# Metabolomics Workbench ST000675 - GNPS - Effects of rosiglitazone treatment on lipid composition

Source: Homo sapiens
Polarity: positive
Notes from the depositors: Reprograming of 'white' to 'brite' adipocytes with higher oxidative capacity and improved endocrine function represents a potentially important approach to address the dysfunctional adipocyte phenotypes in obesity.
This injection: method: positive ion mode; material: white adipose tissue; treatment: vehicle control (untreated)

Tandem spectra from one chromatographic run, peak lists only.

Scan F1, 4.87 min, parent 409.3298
151.0783, int 100.0 / 149.0212, int 78.0 / 392.2877, int 57.6 / 150.0292, int 56.9 / 273.1753, int 38.4 / 391.3553, int 34.5 / 273.1928, int 28.8 / 191.0986, int 24.1 / 191.1100, int 20.1 / 204.1099, int 8.3 / 149.1322, int 7.1

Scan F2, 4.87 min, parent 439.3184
439.3159, int 100.0 / 289.1834, int 15.9 / 421.3033, int 12.8 / 407.3352, int 12.6 / 123.1175, int 9.2 / 379.2723, int 8.1 / 259.2400, int 6.7 / 247.1317, int 6.5 / 149.1339, int 2.5

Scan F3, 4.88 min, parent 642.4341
625.4088, int 100.0 / 642.4294, int 43.0 / 625.3225, int 21.5 / 589.4883, int 19.3 / 105.0713, int 8.3 / 351.2563, int 7.2 / 625.4934, int 6.3 / 589.4699, int 6.1 / 607.5041, int 6.1 / 411.3643, int 5.9 / 227.1279, int 5.4 / 507.4031, int 4.3 / 568.2551, int 4.3 / 625.2968, int 4.2

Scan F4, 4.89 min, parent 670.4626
670.4726, int 100.0 / 653.4966, int 12.1 / 635.5210, int 8.9 / 625.4012, int 7.4 / 625.4293, int 6.9 / 626.3020, int 5.9 / 617.4983, int 5.9 / 481.3931, int 5.2 / 355.2675, int 4.4 / 625.3046, int 4.4 / 505.3693, int 4.0 / 653.4339, int 3.0 / 385.2936, int 2.3 / 105.0727, int 1.8

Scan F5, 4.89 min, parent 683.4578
683.4539, int 100.0 / 623.3082, int 46.4 / 623.3284, int 41.8 / 494.3915, int 35.1 / 510.1866, int 22.3 / 409.2485, int 15.2 / 383.2491, int 13.5 / 622.3101, int 12.9 / 666.4939, int 8.3 / 621.3176, int 8.0 / 567.2642, int 7.9 / 468.3695, int 7.0 / 59.0690, int 6.5 / 666.5211, int 5.5

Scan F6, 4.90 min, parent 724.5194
724.5264, int 100.0 / 683.2273, int 58.0 / 683.2631, int 27.8 / 621.2964, int 17.4 / 102.1301, int 15.0 / 683.2098, int 15.0 / 103.0888, int 13.8 / 309.2807, int 10.3 / 605.2920, int 8.3 / 602.2574, int 8.2 / 103.1288, int 7.9 / 707.3641, int 6.7 / 707.4043, int 6.7 / 683.1666, int 6.6

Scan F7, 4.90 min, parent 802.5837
802.5832, int 100.0 / 784.5761, int 52.1 / 184.0705, int 12.1 / 644.2878, int 2.5 / 784.5374, int 2.3

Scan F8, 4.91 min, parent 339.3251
307.3042, int 100.0 / 321.3128, int 88.6 / 256.9746, int 85.3 / 84.0884, int 69.8 / 98.9725, int 45.4 / 297.1964, int 39.3 / 279.0534, int 38.1 / 256.1619, int 36.5 / 195.1782, int 31.9 / 145.1040, int 27.5 / 121.1011, int 25.1 / 219.0269, int 22.5 / 59.0660, int 17.5 / 69.0731, int 9.5

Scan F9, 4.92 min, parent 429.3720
165.0916, int 100.0 / 429.3774, int 34.2 / 352.2875, int 7.1 / 88.1135, int 4.8

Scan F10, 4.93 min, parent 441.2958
441.2968, int 100.0 / 181.0813, int 14.8 / 181.0896, int 7.5 / 379.0097, int 3.4 / 383.3069, int 2.3 / 151.0782, int 1.4 / 128.9530, int 0.7

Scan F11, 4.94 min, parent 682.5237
622.3088, int 100.0 / 682.5200, int 90.5 / 510.1839, int 25.1 / 493.3835, int 24.7 / 383.2421, int 23.9 / 566.2548, int 21.0 / 509.1772, int 18.7 / 467.3717, int 14.7 / 271.2023, int 8.7 / 409.2440, int 6.6 / 409.2670, int 6.0 / 641.2642, int 5.5 / 665.5068, int 5.2 / 336.1874, int 4.7

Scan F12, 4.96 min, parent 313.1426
91.0568, int 100.0 / 313.1431, int 55.1 / 149.0185, int 50.0 / 149.0325, int 39.1 / 205.0893, int 29.0 / 205.0814, int 22.3 / 105.0293, int 3.2

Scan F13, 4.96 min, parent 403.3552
403.3565, int 100.0 / 137.0583, int 54.6 / 175.1095, int 22.0 / 111.0457, int 17.5 / 386.3350, int 16.3 / 354.3068, int 15.6 / 135.0810, int 9.6 / 385.3452, int 5.4

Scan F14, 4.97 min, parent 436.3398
436.3388, int 100.0 / 149.0253, int 34.4 / 391.2821, int 30.8 / 419.3115, int 7.4 / 391.3179, int 5.7 / 391.2649, int 5.7 / 167.0270, int 5.6 / 279.1611, int 4.8 / 261.1571, int 4.7 / 113.1339, int 1.5 / 71.0927, int 1.2

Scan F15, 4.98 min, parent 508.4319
463.3825, int 100.0 / 100.1111, int 18.6

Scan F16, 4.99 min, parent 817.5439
817.5541, int 100.0 / 688.3874, int 51.1 / 632.3353, int 26.2 / 744.4634, int 15.8 / 576.2706, int 11.2 / 219.1766, int 11.0 / 470.2297, int 7.3 / 163.1113, int 6.0 / 576.2493, int 4.1 / 713.4901, int 3.8 / 638.4373, int 3.6 / 799.5702, int 3.2 / 800.5143, int 2.4 / 526.2815, int 1.9

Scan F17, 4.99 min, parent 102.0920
60.0484, int 100.0 / 102.0933, int 63.5 / 60.0850, int 23.0 / 58.0700, int 13.7 / 74.0993, int 9.4

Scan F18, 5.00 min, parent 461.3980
461.3963, int 100.0 / 419.3492, int 39.8 / 429.3707, int 33.3 / 153.0549, int 12.7 / 177.0890, int 8.2 / 401.3714, int 4.9 / 383.3694, int 3.5 / 411.3517, int 3.2 / 165.0931, int 3.0 / 373.3077, int 2.9 / 137.0923, int 2.8 / 183.0655, int 2.7 / 373.3476, int 2.6 / 403.3668, int 2.6

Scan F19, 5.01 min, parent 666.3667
666.3644, int 100.0 / 621.3052, int 86.6 / 509.1874, int 10.4 / 631.4871, int 4.6 / 565.2407, int 4.5

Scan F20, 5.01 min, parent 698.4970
385.2893, int 100.0 / 639.4719, int 94.6 / 515.4726, int 63.7 / 639.4464, int 49.6 / 653.4344, int 28.7 / 467.3689, int 24.3 / 515.4444, int 19.1 / 119.0859, int 9.2

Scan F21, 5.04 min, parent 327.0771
327.0778, int 100.0 / 98.9841, int 30.9 / 174.9902, int 21.1 / 250.9999, int 18.6 / 251.0327, int 13.7 / 152.0629, int 8.0 / 220.8918, int 6.4 / 151.0433, int 5.3

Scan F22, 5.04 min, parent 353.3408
280.0909, int 100.0 / 270.1152, int 88.4 / 69.0754, int 69.5 / 195.1178, int 66.7 / 226.1490, int 53.9 / 291.0794, int 20.4 / 85.0401, int 11.0

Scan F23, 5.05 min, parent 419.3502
419.3489, int 100.0 / 149.0223, int 32.1 / 153.0555, int 23.6 / 141.0540, int 16.9 / 275.1637, int 8.0 / 347.2919, int 7.8 / 125.0559, int 4.2 / 71.0902, int 3.2 / 57.0737, int 2.2 / 293.1757, int 2.2 / 401.3425, int 1.7 / 167.0292, int 1.6 / 127.1464, int 1.4 / 161.1012, int 1.1

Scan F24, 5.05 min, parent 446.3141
446.3129, int 100.0 / 429.3724, int 19.1 / 165.0884, int 15.0 / 428.3962, int 5.1

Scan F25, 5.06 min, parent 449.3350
449.3371, int 100.0 / 59.0619, int 31.5 / 403.3880, int 2.8

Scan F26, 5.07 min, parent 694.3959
694.3958, int 100.0 / 579.5329, int 23.0 / 74.0973, int 12.6 / 621.3177, int 7.4 / 74.1046, int 3.1 / 579.5582, int 1.4

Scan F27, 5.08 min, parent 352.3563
352.3566, int 100.0 / 279.0938, int 15.3 / 84.0854, int 8.4 / 74.0985, int 4.5 / 210.1690, int 3.8

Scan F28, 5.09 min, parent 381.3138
381.3161, int 100.0 / 229.1677, int 8.1 / 363.3056, int 7.9 / 213.1330, int 7.6 / 172.9417, int 5.5 / 217.1969, int 4.1 / 269.1951, int 3.4 / 268.1795, int 3.4 / 143.1596, int 3.3 / 172.9495, int 2.7 / 81.0781, int 2.5 / 241.1619, int 2.1 / 121.1002, int 1.5 / 363.2893, int 1.3

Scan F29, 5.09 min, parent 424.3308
424.3314, int 100.0 / 165.0881, int 15.5 / 232.1474, int 10.9 / 302.2189, int 6.9 / 205.1170, int 4.6 / 191.1082, int 3.3 / 136.0865, int 2.8 / 203.1058, int 2.3 / 123.1199, int 1.8

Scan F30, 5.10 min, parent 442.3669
165.0907, int 100.0 / 425.3333, int 38.3 / 205.1207, int 30.9 / 442.3679, int 23.1 / 425.3539, int 16.2 / 137.0974, int 14.5 / 301.2126, int 14.3 / 233.1563, int 13.6 / 425.2300, int 11.3 / 121.1040, int 9.1 / 407.2586, int 8.3 / 327.2883, int 7.5 / 179.1185, int 7.4 / 179.1044, int 5.5
